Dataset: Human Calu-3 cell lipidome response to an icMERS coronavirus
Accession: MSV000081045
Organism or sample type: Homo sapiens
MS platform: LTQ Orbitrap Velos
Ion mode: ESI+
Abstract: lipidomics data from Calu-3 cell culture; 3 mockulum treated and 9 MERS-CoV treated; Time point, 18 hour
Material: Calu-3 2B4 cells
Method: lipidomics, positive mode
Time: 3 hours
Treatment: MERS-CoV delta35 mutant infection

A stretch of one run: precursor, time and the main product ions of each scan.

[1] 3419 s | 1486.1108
577.7941 [5]  627.6719 [6]  681.5961 [2]  682.4609 [2]  683.6960 [3]  707.5839 [4]  708.6447 [5]  718.6885 [69]
719.6489 [3]  720.9058 [2]  732.7996 [9]  740.5971 [8]  741.6752 [8]  742.6907 [8]  744.5934 [3]  766.8102 [8]
767.8103 [12]  768.6682 [100]  769.4022 [2]  782.7399 [8]  803.7272 [2]  901.7876 [8]  951.8550 [3]  1245.8102 [2]
1427.2582 [5]

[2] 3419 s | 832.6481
124.9997 [3]  146.9816 [37]  184.0730 [100]  341.3047 [6]  369.1571 [11]  369.2084 [7]  489.2371 [4]  627.5329 [14]
649.5151 [92]  691.4535 [3]  773.5068 [16]

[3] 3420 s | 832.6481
184.0408 [4]  649.6189 [16]  677.6777 [4]  691.6570 [3]  709.5955 [2]  773.5941 [100]  774.6902 [8]  789.5435 [13]

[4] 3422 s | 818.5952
184.0000 [100]  508.4706 [3]  550.4021 [17]  633.6481 [20]  635.6265 [3]  676.6344 [11]  677.6479 [20]  695.6589 [2]
758.6622 [11]  759.6215 [81]  774.5914 [14]  775.5822 [17]

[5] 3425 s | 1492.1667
718.6170 [86]  732.6482 [13]  744.6682 [6]  745.7605 [3]  746.7911 [4]  747.6556 [3]  748.7360 [6]  774.6514 [100]
788.6543 [16]  901.6312 [5]  957.6556 [10]  1433.2039 [6]

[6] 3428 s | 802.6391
183.9694 [100]  184.9524 [21]  186.0359 [4]  387.3143 [3]  390.2374 [19]  413.2910 [6]  416.2888 [11]  442.2822 [5]
603.5745 [7]  617.6272 [2]  743.5549 [4]  744.6215 [2]  759.5939 [3]  784.6389 [6]

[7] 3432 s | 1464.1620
718.6973 [5]  719.9467 [11]  720.6873 [100]  721.6455 [3]  734.6880 [11]  744.6569 [71]  745.6463 [8]  746.6323 [5]
758.6837 [13]  903.7224 [5]  927.6840 [8]  1405.1151 [5]

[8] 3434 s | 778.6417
146.9813 [3]  164.0078 [7]  184.0730 [100]  185.0768 [36]  186.0775 [39]  187.0811 [9]  279.2690 [2]  388.2982 [2]
462.3343 [8]  463.3359 [2]  490.3666 [4]  504.3430 [4]  532.2300 [2]  615.5312 [4]  637.5093 [13]  719.4953 [10]
735.4978 [6]

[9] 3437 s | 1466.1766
720.6472 [100]  721.6500 [65]  722.6329 [35]  734.6870 [14]  735.6653 [8]  736.6248 [4]  744.6410 [23]  745.6799 [43]
746.6492 [89]  747.6423 [5]  748.7179 [3]  758.6019 [4]  759.6674 [8]  760.6647 [14]  903.7240 [6]  904.7817 [4]
905.7733 [3]  927.7397 [2]  928.7554 [6]  929.7021 [9]  1407.1986 [9]

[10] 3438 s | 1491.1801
720.6800 [8]  721.6646 [5]  744.7338 [62]  745.7166 [68]  746.6777 [100]  747.6248 [83]  748.2310 [2]  758.6747 [10]
759.6825 [13]  760.7001 [13]  761.7053 [10]  770.6615 [5]  771.6410 [6]  927.6964 [7]  928.7053 [9]  929.7183 [5]
930.7004 [5]  1432.1417 [8]

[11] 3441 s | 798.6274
184.0144 [92]  185.0088 [17]  185.9726 [3]  613.6322 [3]  614.6191 [16]  615.6006 [8]  657.6987 [2]  737.7762 [11]
738.6135 [100]  739.5861 [48]  755.5862 [11]  798.6321 [6]

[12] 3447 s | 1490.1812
720.6416 [7]  744.6728 [64]  745.8636 [13]  746.7081 [100]  747.3503 [2]  758.6837 [13]  760.7415 [12]  770.7231 [5]
927.6935 [9]  929.7671 [4]  1431.2257 [5]

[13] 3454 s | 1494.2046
746.6843 [59]  747.6660 [100]  748.6287 [53]  760.6823 [9]  761.6582 [16]  762.6685 [8]  929.6781 [4]  930.7208 [8]
931.7705 [6]  1435.1128 [6]

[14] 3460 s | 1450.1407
604.7665 [3]  718.7219 [3]  724.6424 [4]  745.7584 [3]  746.7218 [59]  747.7148 [100]  748.6990 [76]  929.8750 [2]
970.9011 [2]

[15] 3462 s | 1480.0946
385.3223 [8]  389.3772 [6]  390.3428 [6]  392.3725 [13]  393.4556 [5]  636.6584 [5]  702.3915 [10]  703.6959 [9]
720.6199 [72]  732.6788 [20]  733.7958 [25]  734.6743 [67]  746.6722 [100]  747.7128 [47]  748.7448 [38]  760.6949 [39]
762.7909 [12]  774.7535 [12]  776.7280 [26]  777.5965 [28]  778.7204 [24]  903.8698 [6]  917.7014 [13]  943.7288 [7]
954.2880 [5]  954.9839 [5]  1000.9850 [7]  1421.0656 [9]

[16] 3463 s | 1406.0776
95.0851 [6]  109.1004 [3]  121.1014 [4]  135.1168 [5]  261.2581 [2]  265.2526 [5]  266.2575 [3]  266.2843 [9]
267.2832 [2]  279.2673 [10]  280.1169 [2]  280.2712 [6]  339.2890 [100]  340.2923 [67]  341.2951 [12]  364.2607 [17]
365.2633 [11]  371.1631 [2]  562.5326 [3]  784.8516 [2]  982.5164 [2]  1223.6190 [2]

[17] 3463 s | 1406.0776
339.2554 [14]  340.2671 [10]  341.2964 [3]  364.2270 [39]  365.2299 [25]  366.2235 [5]  462.3583 [3]  561.6353 [9]
562.5834 [14]  563.6237 [8]  684.6021 [2]  685.5811 [5]  686.5873 [3]  702.5730 [59]  703.5853 [100]  704.5743 [52]
924.7589 [9]  925.8339 [29]  926.8181 [27]

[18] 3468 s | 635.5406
199.1524 [3]  211.0742 [2]  213.1769 [2]  223.0779 [2]  225.0843 [2]  267.2147 [3]  289.2816 [5]  291.1684 [4]
293.2718 [2]  305.3435 [4]  307.2830 [100]  309.2903 [7]  311.3233 [3]  353.3705 [4]  561.6855 [2]  617.5980 [16]
618.6104 [6]

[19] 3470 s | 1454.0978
339.2693 [4]  361.2678 [3]  364.2439 [20]  389.3027 [10]  390.3852 [3]  392.2891 [10]  561.5819 [5]  611.5695 [10]
702.5569 [33]  725.6448 [2]  734.6929 [5]  750.6753 [5]  751.7405 [11]  752.6124 [100]  924.9135 [8]  952.7726 [5]
974.8247 [15]

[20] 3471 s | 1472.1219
339.3192 [5]  364.3071 [6]  561.9502 [4]  627.8161 [5]  629.6293 [100]  702.7722 [9]  746.6148 [5]  749.6823 [5]
768.5712 [5]  769.7750 [32]  770.6191 [63]  846.5791 [3]  848.8024 [4]  884.5635 [6]  905.4293 [4]  909.5398 [4]
910.6267 [8]  911.7003 [5]  992.8977 [4]  1097.0718 [4]  1133.6100 [4]  1162.9857 [3]  1170.6663 [4]  1188.8341 [7]
1410.0142 [9]  1411.0453 [8]  1411.7191 [4]  1454.3801 [9]

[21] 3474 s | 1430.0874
339.3031 [18]  364.2959 [17]  390.3095 [36]  462.3866 [4]  561.5950 [9]  587.6104 [13]  684.7422 [3]  702.5905 [60]
710.6514 [4]  726.8112 [2]  728.5868 [100]  950.8358 [43]

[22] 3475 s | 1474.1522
365.3610 [3]  603.3685 [2]  629.5204 [3]  630.6254 [7]  704.6300 [3]  728.8364 [4]  730.9196 [3]  744.6090 [3]
746.6405 [37]  750.6152 [3]  768.6938 [2]  770.7612 [5]  771.6969 [19]  772.6455 [100]  902.0327 [4]  912.6616 [5]
953.6636 [4]  994.8649 [31]  1014.9103 [2]  1027.9547 [4]  1053.9038 [3]  1190.6409 [4]  1213.8628 [3]  1333.4022 [2]
1415.1532 [2]  1456.3967 [5]  1474.1414 [14]

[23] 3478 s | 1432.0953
339.2570 [26]  340.2570 [14]  341.3151 [4]  364.2434 [24]  365.2542 [14]  390.2462 [51]  391.2648 [34]  392.2512 [10]
561.5468 [8]  562.5526 [14]  563.6151 [37]  587.5685 [10]  588.6283 [16]  589.5800 [9]  685.6412 [4]  702.4999 [42]
703.5925 [67]  704.5684 [61]  710.6945 [4]  711.6798 [5]  727.5803 [4]  728.5952 [85]  729.5997 [100]  730.6027 [57]
950.7867 [13]  951.8557 [36]  952.8429 [52]  1290.9745 [4]

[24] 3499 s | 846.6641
146.9817 [3]  184.0729 [100]  663.5649 [3]  787.5512 [5]

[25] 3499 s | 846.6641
184.0188 [24]  660.8697 [3]  661.7443 [15]  663.7097 [2]  705.6886 [14]  786.7358 [10]  787.6718 [57]  788.7414 [100]
789.3978 [4]  828.8943 [3]

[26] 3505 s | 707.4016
184.0345 [13]  321.9830 [36]  333.3392 [30]  351.3427 [100]  439.2386 [2]  566.5914 [3]  583.5139 [3]  587.5457 [4]
609.5641 [9]  688.3855 [3]  689.7838 [17]  690.4137 [31]

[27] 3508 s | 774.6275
184.0252 [76]  185.0088 [13]  185.9784 [3]  414.3247 [9]  463.3112 [2]  481.2723 [4]  633.6136 [17]  651.6450 [9]
731.5697 [100]  732.1946 [3]

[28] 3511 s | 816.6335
184.0287 [100]  185.0382 [24]  186.0169 [9]  369.2476 [4]  504.5296 [2]  675.7008 [2]  693.5866 [5]  757.6198 [16]
773.6422 [15]

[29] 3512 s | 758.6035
183.9716 [100]  489.2717 [6]  490.3026 [3]  504.4048 [6]  617.5902 [24]  637.5995 [2]  659.5897 [12]  660.5822 [10]
698.5500 [4]

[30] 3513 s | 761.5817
184.0416 [100]  185.0128 [8]  294.3439 [31]  295.3187 [8]  296.3510 [3]
